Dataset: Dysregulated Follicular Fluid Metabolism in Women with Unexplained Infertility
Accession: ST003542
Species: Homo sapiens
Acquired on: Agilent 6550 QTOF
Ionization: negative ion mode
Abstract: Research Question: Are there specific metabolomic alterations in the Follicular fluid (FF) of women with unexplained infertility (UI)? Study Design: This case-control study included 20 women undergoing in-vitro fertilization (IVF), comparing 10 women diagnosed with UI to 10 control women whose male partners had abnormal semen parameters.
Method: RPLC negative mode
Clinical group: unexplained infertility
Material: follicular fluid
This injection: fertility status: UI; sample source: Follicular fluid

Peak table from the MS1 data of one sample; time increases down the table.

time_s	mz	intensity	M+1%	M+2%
224	163.000	6.9e2	-	-
224	302.989	4.7e2	-	-
224	216.922	2.8e2	-	-
225	292.983	4.0e2	-	-
225	270.979	3.9e2	-	-
225	284.996	3.7e2	-	-
226	182.987	5.3e2	-	-
226	286.910	3.9e2	-	-
226	240.991	3.9e2	-	-
226	358.988	3.7e2	-	-
226	326.992	3.4e2	-	-
226	312.987	3.3e2	-	-
227	186.053	5.8e2	-	-
227	175.840	4.8e2	-	-
227	278.993	4.2e2	-	-
227	178.993	4.0e2	-	-
227	250.993	3.5e2	-	-
228	223.838	1.3e3	-	-
228	142.948	7.9e2	-	-
228	170.945	3.9e2	-	-
230	132.884	3.0e3	-	-
230	234.930	1.0e3	-	-
230	146.986	4.1e2	-	-
230	202.800	3.8e2	-	-
230	390.995	3.8e2	-	-
230	256.988	3.3e2	-	-
230	376.984	3.3e2	-	-
231	288.995	3.5e2	-	-
232	214.995	5.0e2	-	-
232	212.893	4.4e2	-	-
232	152.997	4.4e2	-	-
233	254.984	6.8e2	-	-
233	310.913	4.6e2	-	-
233	316.875	4.0e2	-	-
233	262.989	3.7e2	-	-
233	264.782	3.6e2	-	-
233	224.994	3.6e2	-	-
233	210.998	3.1e2	-	-
234	157.906	5.0e2	-	-
234	261.813	4.8e2	-	-
234	408.897	4.2e2	-	-
235	356.991	4.0e2	-	-
235	266.799	3.3e2	-	-
236	312.990	5.4e2	-	-
236	240.989	5.2e2	-	-
236	190.891	4.7e2	-	-
237	172.957	6.7e2	-	-
237	378.998	5.3e2	-	-
237	286.987	5.3e2	-	-
237	192.888	4.2e2	-	-
237	355.004	3.4e2	-	-
237	326.986	3.3e2	-	-
238	282.979	6.2e2	-	-
238	270.982	4.0e2	-	-
239	268.987	8.2e2	-	-
239	181.836	3.6e2	-	-
239	180.857	3.6e2	-	-
239	376.991	3.4e2	-	-
239	228.864	2.9e2	-	-
242	290.984	5.6e2	-	-
242	334.991	4.6e2	-	-
242	222.999	4.0e2	-	-
242	140.996	3.6e2	-	-
243	304.982	6.0e2	-	-
243	377.083	4.4e2	-	-
243	336.995	3.8e2	-	-
244	207.835	8.2e2	-	-
244	294.983	5.6e2	-	-
244	165.838	5.6e2	-	-
244	133.886	4.4e2	-	-
244	188.998	4.1e2	-	-
244	118.029	3.7e2	-	-
245	158.892	7.7e2	-	-
245	408.901	4.6e2	-	-
245	341.003	4.3e2	-	-
245	389.002	3.8e2	-	-
245	418.996	3.1e2	-	-
245	234.997	2.8e2	-	-
246	298.994	6.8e2	-	-
246	373.004	5.9e2	-	-
246	256.767	4.8e2	-	-
246	279.005	4.5e2	-	-
246	202.992	3.6e2	-	-
246	363.003	3.2e2	-	-
247	180.988	9.1e2	-	-
247	228.989	6.7e2	-	-
247	225.845	3.8e2	-	-
247	186.055	3.2e2	-	-
248	218.987	6.8e2	-	-
248	254.939	5.9e2	-	-
248	390.997	5.8e2	-	-
248	258.999	4.9e2	-	-
248	298.987	4.8e2	-	-
248	407.004	4.2e2	-	-
249	270.908	9.1e2	-	-
249	230.987	8.7e2	-	-
249	220.984	6.4e2	-	-
249	314.993	5.8e2	-	-
249	303.947	4.4e2	-	-
249	407.901	4.2e2	-	-
